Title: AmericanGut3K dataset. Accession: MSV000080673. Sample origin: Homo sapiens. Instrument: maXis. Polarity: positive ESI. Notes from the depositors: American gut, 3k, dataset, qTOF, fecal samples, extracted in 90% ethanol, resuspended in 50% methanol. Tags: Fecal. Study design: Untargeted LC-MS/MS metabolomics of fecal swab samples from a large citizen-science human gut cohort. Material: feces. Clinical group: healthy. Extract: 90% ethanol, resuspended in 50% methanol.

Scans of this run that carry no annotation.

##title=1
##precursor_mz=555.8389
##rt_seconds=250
537.321: I = 15
459.285: I = 14
229.147: I = 45
221.142: I = 24
177.114: I = 44
166.088: I = 22
155.104: I = 23
146.094: I = 21
133.085: I = 49
89.059: I = 100

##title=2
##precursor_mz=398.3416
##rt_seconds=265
398.344: I = 100
396.322: I = 5
393.863: I = 2
379.316: I = 2
356.999: I = 3
286.189: I = 2
272.180: I = 2
186.963: I = 2
169.018: I = 2
136.932: I = 2

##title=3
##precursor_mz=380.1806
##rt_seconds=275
380.181: I = 57
361.285: I = 100
351.924: I = 40
319.141: I = 47
301.155: I = 80
259.133: I = 43
227.260: I = 42
177.132: I = 40
159.122: I = 63
153.107: I = 43

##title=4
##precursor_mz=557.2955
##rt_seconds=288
557.292: I = 100
555.235: I = 19
541.395: I = 25
541.355: I = 9
441.811: I = 10
291.214: I = 10
217.196: I = 14
189.118: I = 10
175.128: I = 13
117.092: I = 15

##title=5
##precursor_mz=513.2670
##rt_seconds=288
513.269: I = 100
461.226: I = 11
439.144: I = 9
339.131: I = 12
325.218: I = 9
211.102: I = 10
210.118: I = 11
190.120: I = 10
177.109: I = 9
175.142: I = 9

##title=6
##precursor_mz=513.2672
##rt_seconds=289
513.268: I = 100
511.274: I = 12
511.219: I = 18
427.257: I = 15
255.130: I = 14
242.286: I = 13
217.103: I = 11
199.060: I = 11
171.139: I = 14
117.070: I = 11

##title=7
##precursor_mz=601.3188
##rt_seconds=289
601.318: I = 100
599.351: I = 8
599.266: I = 15
478.192: I = 11
450.997: I = 8
383.741: I = 9
324.121: I = 8
223.057: I = 8
221.141: I = 8
216.154: I = 8

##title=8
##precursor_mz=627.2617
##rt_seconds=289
627.259: I = 28
625.048: I = 18
624.035: I = 100
623.023: I = 14
567.242: I = 10
457.987: I = 10
245.941: I = 8
241.180: I = 16
95.084: I = 8
89.061: I = 11

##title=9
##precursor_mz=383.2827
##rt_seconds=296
366.256: I = 3
365.253: I = 11
172.141: I = 9
171.138: I = 100
89.060: I = 2

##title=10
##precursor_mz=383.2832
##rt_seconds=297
366.253: I = 3
365.253: I = 13
172.141: I = 12
171.138: I = 100
147.114: I = 3

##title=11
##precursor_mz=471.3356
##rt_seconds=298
471.333: I = 4
469.204: I = 4
454.308: I = 5
453.305: I = 20
177.112: I = 2
172.142: I = 11
171.138: I = 100
133.085: I = 3
89.060: I = 4

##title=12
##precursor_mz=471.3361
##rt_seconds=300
471.338: I = 4
454.308: I = 4
453.306: I = 15
172.141: I = 11
171.138: I = 100
133.085: I = 4
89.059: I = 4

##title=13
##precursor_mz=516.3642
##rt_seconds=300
514.358: I = 26
498.335: I = 5
497.332: I = 21
177.111: I = 2
172.142: I = 11
171.138: I = 100
133.086: I = 4
89.059: I = 5

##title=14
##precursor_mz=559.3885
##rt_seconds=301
559.389: I = 14
542.362: I = 7
541.359: I = 22
177.111: I = 3
172.142: I = 11
171.138: I = 100
133.086: I = 5
89.059: I = 5

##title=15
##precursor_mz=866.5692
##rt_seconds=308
866.560: I = 75
563.979: I = 7
327.208: I = 8
215.167: I = 13
213.174: I = 6
172.138: I = 17
171.139: I = 100
131.072: I = 11
107.088: I = 6
89.061: I = 8

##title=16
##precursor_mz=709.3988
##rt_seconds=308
709.400: I = 100
705.436: I = 4
651.390: I = 5
534.369: I = 4
482.269: I = 3
215.126: I = 8
199.125: I = 7
185.117: I = 4
182.107: I = 5
171.139: I = 7

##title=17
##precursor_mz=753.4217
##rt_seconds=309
753.429: I = 100
751.306: I = 5
750.458: I = 6
614.691: I = 5
309.277: I = 6
225.010: I = 7
177.112: I = 5
171.135: I = 5
133.092: I = 10
89.060: I = 10

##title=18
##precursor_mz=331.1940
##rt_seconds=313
329.226: I = 8
255.162: I = 9
227.199: I = 9
207.130: I = 8
199.038: I = 8
171.016: I = 9
149.131: I = 100
135.113: I = 17
107.084: I = 13
93.070: I = 14

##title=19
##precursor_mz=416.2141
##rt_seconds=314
391.154: I = 4
281.135: I = 3
135.079: I = 20
129.055: I = 2
120.088: I = 12
119.085: I = 100
111.043: I = 3
107.085: I = 4
85.029: I = 3
83.049: I = 3

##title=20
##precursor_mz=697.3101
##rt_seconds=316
697.304: I = 100
695.452: I = 14
694.447: I = 10
638.288: I = 14
637.273: I = 11
577.256: I = 18
518.241: I = 12
439.255: I = 9
337.181: I = 10
147.053: I = 8

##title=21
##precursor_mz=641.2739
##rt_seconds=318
641.280: I = 100
639.297: I = 61
582.248: I = 9
581.251: I = 18
579.275: I = 15
522.277: I = 10
401.191: I = 12
257.189: I = 8
199.147: I = 20
157.102: I = 12

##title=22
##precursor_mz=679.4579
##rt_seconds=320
679.462: I = 100
677.425: I = 3
676.506: I = 3
675.906: I = 3
559.275: I = 5
357.150: I = 3
335.165: I = 5
257.188: I = 3
255.177: I = 3
199.145: I = 4

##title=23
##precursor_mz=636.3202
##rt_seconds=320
634.343: I = 23
581.258: I = 24
559.270: I = 66
557.305: I = 23
319.187: I = 34
259.162: I = 33
257.190: I = 34
199.147: I = 100
171.118: I = 32
157.096: I = 27

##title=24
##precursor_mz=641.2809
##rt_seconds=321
641.278: I = 100
639.302: I = 52
639.229: I = 6
582.264: I = 6
581.252: I = 11
579.276: I = 8
521.227: I = 6
519.249: I = 8
199.148: I = 17
145.099: I = 5

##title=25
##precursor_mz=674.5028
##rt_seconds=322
674.510: I = 100
481.249: I = 50
358.144: I = 55
357.149: I = 42
349.262: I = 40
317.222: I = 32
315.198: I = 40
195.011: I = 32
179.087: I = 46
117.091: I = 80

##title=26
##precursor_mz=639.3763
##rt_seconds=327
579.278: I = 37
459.250: I = 29
347.212: I = 26
345.211: I = 100
331.191: I = 75
327.196: I = 69
313.184: I = 29
200.155: I = 21
199.147: I = 22
105.072: I = 23

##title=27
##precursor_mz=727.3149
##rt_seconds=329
727.319: I = 100
725.332: I = 35
667.296: I = 19
547.250: I = 8
323.255: I = 9
285.184: I = 10
269.213: I = 7
225.169: I = 9
155.088: I = 7
133.088: I = 9

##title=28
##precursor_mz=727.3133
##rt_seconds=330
727.322: I = 100
725.339: I = 78
725.292: I = 12
667.294: I = 40
666.317: I = 14
665.314: I = 26
607.279: I = 12
285.185: I = 13
225.161: I = 12
177.116: I = 11

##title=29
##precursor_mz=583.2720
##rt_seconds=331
583.277: I = 100
581.293: I = 48
558.021: I = 14
524.254: I = 12
523.254: I = 31
463.236: I = 18
403.208: I = 15
221.146: I = 9
171.140: I = 11
101.059: I = 17

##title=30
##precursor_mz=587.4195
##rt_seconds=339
587.421: I = 13
570.392: I = 6
569.389: I = 17
201.175: I = 2
200.173: I = 13
199.169: I = 100
177.114: I = 2
133.085: I = 4
89.059: I = 5

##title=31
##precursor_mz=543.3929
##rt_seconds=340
543.393: I = 9
526.365: I = 5
525.364: I = 19
200.173: I = 12
199.169: I = 100
177.112: I = 2
133.085: I = 4
89.059: I = 3

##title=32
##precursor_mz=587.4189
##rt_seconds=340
587.421: I = 21
570.392: I = 7
569.390: I = 23
200.173: I = 12
199.169: I = 100
177.112: I = 4
133.086: I = 5
89.059: I = 5

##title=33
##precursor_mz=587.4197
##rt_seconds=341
587.420: I = 11
570.394: I = 5
569.389: I = 18
200.173: I = 14
199.169: I = 100
133.085: I = 7
89.059: I = 5

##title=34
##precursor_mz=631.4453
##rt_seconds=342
631.447: I = 16
614.417: I = 5
613.415: I = 14
200.173: I = 13
199.169: I = 100
177.113: I = 3
133.085: I = 7
89.059: I = 6

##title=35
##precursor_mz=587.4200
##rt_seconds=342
587.419: I = 12
570.395: I = 5
569.388: I = 15
200.172: I = 13
199.169: I = 100
177.113: I = 2
133.086: I = 5
89.059: I = 5

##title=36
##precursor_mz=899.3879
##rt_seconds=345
899.397: I = 100
897.400: I = 41
840.372: I = 11
839.420: I = 11
839.374: I = 14
837.384: I = 17
779.347: I = 11
725.420: I = 10
521.294: I = 10
89.061: I = 12

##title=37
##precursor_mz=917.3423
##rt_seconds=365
914.475: I = 6
578.136: I = 17
577.135: I = 100
395.245: I = 5
252.180: I = 4
193.050: I = 5
181.102: I = 5
177.113: I = 7
170.107: I = 8
139.042: I = 5

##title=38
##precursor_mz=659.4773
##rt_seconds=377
659.477: I = 16
642.451: I = 3
641.448: I = 10
228.204: I = 14
227.201: I = 100
177.111: I = 4
133.086: I = 7
89.059: I = 6

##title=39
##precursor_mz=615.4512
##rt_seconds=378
615.451: I = 20
598.424: I = 5
597.421: I = 18
228.204: I = 15
227.201: I = 100
177.112: I = 3
133.086: I = 6
89.059: I = 5

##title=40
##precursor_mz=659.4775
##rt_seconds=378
659.477: I = 17
642.453: I = 3
641.446: I = 11
228.204: I = 16
227.201: I = 100
177.111: I = 3
133.086: I = 6
89.059: I = 6

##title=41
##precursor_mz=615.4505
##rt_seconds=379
615.452: I = 21
598.424: I = 7
597.420: I = 19
228.204: I = 15
227.201: I = 100
177.112: I = 4
133.085: I = 6
89.059: I = 5

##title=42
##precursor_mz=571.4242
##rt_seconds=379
571.423: I = 9
554.399: I = 5
553.395: I = 15
228.204: I = 16
227.201: I = 100
177.112: I = 3
133.086: I = 5
89.059: I = 4

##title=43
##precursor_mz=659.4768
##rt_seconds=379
659.478: I = 19
642.454: I = 4
641.446: I = 11
228.204: I = 15
227.201: I = 100
177.111: I = 3
133.085: I = 6
89.059: I = 6

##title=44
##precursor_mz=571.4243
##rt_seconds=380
571.425: I = 10
554.397: I = 5
553.396: I = 16
228.204: I = 16
227.200: I = 100
177.111: I = 3
133.086: I = 5
89.059: I = 4

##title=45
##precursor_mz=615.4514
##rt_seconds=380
615.452: I = 14
598.425: I = 4
597.422: I = 13
228.204: I = 16
227.201: I = 100
177.112: I = 2
133.086: I = 6
89.059: I = 5

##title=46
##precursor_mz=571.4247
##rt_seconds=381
571.424: I = 9
554.399: I = 5
553.393: I = 15
228.204: I = 16
227.201: I = 100
177.112: I = 2
133.086: I = 5
89.059: I = 4

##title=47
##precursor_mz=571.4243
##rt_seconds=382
571.424: I = 11
554.398: I = 5
553.396: I = 17
228.204: I = 16
227.201: I = 100
133.085: I = 5
89.059: I = 4

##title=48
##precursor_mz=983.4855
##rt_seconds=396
983.492: I = 98
981.638: I = 21
981.593: I = 20
981.503: I = 100
979.496: I = 15
925.496: I = 15
921.501: I = 16
863.440: I = 25
743.397: I = 20
683.377: I = 18

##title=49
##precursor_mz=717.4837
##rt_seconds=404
717.477: I = 100
715.955: I = 3
715.695: I = 2
715.547: I = 3
714.496: I = 3
227.201: I = 5
213.170: I = 3
177.107: I = 3
133.084: I = 4
89.059: I = 3

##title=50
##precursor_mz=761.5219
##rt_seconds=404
759.500: I = 56
758.544: I = 72
757.552: I = 67
466.310: I = 68
465.295: I = 55
383.299: I = 51
307.264: I = 78
291.229: I = 57
133.087: I = 100
89.060: I = 97

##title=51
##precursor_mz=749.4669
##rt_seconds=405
749.471: I = 100
694.388: I = 5
693.378: I = 9
691.405: I = 5
573.335: I = 6
513.326: I = 6
241.194: I = 5
177.114: I = 9
133.085: I = 8
89.058: I = 8

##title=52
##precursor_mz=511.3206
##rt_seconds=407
511.317: I = 100
509.307: I = 7
500.326: I = 7
256.236: I = 19
255.231: I = 87
227.200: I = 32
177.111: I = 12
166.092: I = 8
133.083: I = 10
89.058: I = 14

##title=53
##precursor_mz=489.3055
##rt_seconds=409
489.304: I = 100
487.365: I = 30
487.318: I = 4
413.291: I = 4
256.234: I = 16
255.233: I = 85
227.197: I = 5
177.113: I = 4
133.086: I = 15
89.059: I = 9

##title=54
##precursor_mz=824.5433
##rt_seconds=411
824.544: I = 100
821.590: I = 1
820.595: I = 2
595.333: I = 2
256.233: I = 3
255.232: I = 4

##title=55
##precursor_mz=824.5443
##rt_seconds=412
824.544: I = 100
821.593: I = 1
820.587: I = 2
595.332: I = 2
257.240: I = 2
256.236: I = 2
255.231: I = 2

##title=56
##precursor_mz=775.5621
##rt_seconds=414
775.563: I = 21
758.532: I = 3
757.532: I = 6
551.304: I = 2
256.236: I = 18
255.232: I = 100
177.113: I = 3
133.085: I = 6
89.060: I = 6

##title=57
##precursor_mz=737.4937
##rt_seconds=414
737.494: I = 11
735.488: I = 100

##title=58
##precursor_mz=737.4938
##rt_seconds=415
737.493: I = 11
735.487: I = 100

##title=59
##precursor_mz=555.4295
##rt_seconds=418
555.430: I = 7
538.403: I = 6
537.400: I = 16
257.237: I = 2
256.235: I = 18
255.232: I = 100
133.086: I = 3
89.059: I = 3

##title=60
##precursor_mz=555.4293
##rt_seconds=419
555.429: I = 5
538.405: I = 5
537.400: I = 15
256.235: I = 17
255.232: I = 100
133.086: I = 3
